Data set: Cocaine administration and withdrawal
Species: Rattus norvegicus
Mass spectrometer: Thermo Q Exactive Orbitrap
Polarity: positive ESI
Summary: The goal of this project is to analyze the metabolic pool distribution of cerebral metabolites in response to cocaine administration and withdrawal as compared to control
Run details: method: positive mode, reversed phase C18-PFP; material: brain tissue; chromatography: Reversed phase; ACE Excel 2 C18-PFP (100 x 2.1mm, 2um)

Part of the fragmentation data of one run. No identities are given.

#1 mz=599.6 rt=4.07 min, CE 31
221.1:23 229.5:27 243.1:13 251.6:28 273.6:28 295.5:23 317.3:13 353.1:8 537.5:11 538.4:9 546.9:33 568.9:33 582.1:100 582.8:41

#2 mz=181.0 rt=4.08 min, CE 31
133.1:66 134.1:100 135.2:19 149.0:35 162.1:5 163.1:13

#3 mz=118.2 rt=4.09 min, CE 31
72.1:100 91.1:3

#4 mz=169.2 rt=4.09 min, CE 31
123.1:7 137.0:20 141.1:16 150.1:87 151.1:100

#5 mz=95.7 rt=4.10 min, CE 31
67.1:100 68.1:20 81.2:5

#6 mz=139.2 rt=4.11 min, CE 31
69.1:100 83.1:13 93.1:4 95.2:8 97.2:6 107.1:5 121.1:50 139.2:6

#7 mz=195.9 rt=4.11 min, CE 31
134.1:100 135.1:42 136.1:6 164.1:11

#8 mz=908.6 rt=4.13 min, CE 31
538.2:35 579.2:8 637.1:27 690.2:4 693.5:7 707.2:24 708.3:5 723.5:6 738.6:35 794.9:16 795.5:11 834.2:9 834.8:49 840.6:100

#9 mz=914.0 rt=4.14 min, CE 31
538.5:21 745.7:13 764.8:15 830.7:46 831.5:46 838.9:46 844.8:100 846.8:18 868.9:28 882.5:13 885.9:19 894.4:15 895.4:26 896.6:32

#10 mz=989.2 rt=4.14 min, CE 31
537.9:17 637.0:30 738.5:39 745.3:12 795.0:7 845.9:10 877.3:9 915.4:33 921.1:100 943.3:14 971.1:8 972.7:8 973.8:11 978.0:9

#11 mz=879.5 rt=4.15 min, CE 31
411.3:41 670.5:58 734.4:44 789.5:71 794.4:37 823.1:51 834.0:69 838.3:39 855.7:55 860.4:69 862.4:60 863.3:71 864.5:100 869.6:42

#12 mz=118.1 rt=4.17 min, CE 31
72.1:100

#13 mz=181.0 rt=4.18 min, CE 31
132.2:3 133.1:63 134.1:100 135.1:18 149.0:18 162.1:6 163.1:9

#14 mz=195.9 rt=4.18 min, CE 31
134.1:36 135.1:21 136.1:3 137.1:3 149.1:4 150.2:4 151.0:6 154.1:4 163.2:25 164.0:100 167.1:4 177.1:15 178.1:10 179.1:4

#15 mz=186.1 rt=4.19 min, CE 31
110.1:77 123.1:13 126.2:12 139.1:15 140.1:11 141.2:10 151.2:10 153.1:17 155.2:19 157.1:18 158.1:9 167.1:100 168.1:38 169.0:63

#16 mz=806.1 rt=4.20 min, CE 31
512.5:5 574.8:4 577.9:15 631.4:18 634.4:16 683.2:5 707.2:9 724.5:17 744.6:16 745.6:12 756.2:6 762.3:100 763.9:5 793.3:4

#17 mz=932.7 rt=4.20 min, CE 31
538.1:28 579.3:3 636.9:25 637.5:17 660.3:4 690.2:4 707.2:13 738.4:31 739.0:19 794.9:9 795.5:6 858.8:49 864.6:100 866.0:4

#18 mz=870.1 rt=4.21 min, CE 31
424.3:8 523.5:12 538.1:10 582.4:17 637.1:11 722.2:9 740.2:17 762.6:14 767.0:100 791.6:23 817.2:15 837.3:13 841.9:11 842.7:8

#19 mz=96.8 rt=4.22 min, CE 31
55.2:39 67.1:6 69.1:75 79.1:100 97.0:4

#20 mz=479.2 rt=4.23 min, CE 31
467.7:100

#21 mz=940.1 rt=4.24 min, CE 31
538.2:10 636.9:11 637.7:4 738.7:6 866.4:22 871.6:9 872.3:100

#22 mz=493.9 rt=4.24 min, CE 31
482.3:100

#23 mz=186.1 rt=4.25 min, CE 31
86.2:31 110.1:62 112.2:15 123.2:18 139.2:14 149.1:9 151.1:11 153.0:10 154.1:11 157.0:24 167.1:100 168.1:44 169.0:88 170.0:11

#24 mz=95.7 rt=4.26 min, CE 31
67.2:100 68.2:32 77.2:6 95.3:5

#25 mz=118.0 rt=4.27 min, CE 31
72.1:100

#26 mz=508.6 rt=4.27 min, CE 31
251.6:3 273.6:3 320.6:3 349.8:3 497.0:100

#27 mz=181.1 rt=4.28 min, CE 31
133.1:61 134.1:100 135.1:20 149.0:39 162.0:4 163.1:9

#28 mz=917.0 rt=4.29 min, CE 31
745.3:4 775.3:7 831.5:6 856.2:4 865.1:4 876.6:11 880.5:6 881.2:53 884.0:29 887.5:100 902.6:4 903.3:3

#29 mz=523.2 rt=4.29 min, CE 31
229.6:3 251.5:3 273.6:4 305.9:4 320.5:4 335.1:5 349.8:3 502.7:4 511.7:100

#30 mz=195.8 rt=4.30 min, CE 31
134.1:5 135.1:5 137.2:4 149.1:3 150.2:4 151.1:6 154.1:4 163.3:21 164.0:100 167.1:3 168.1:3 177.1:11 178.1:9 179.1:42
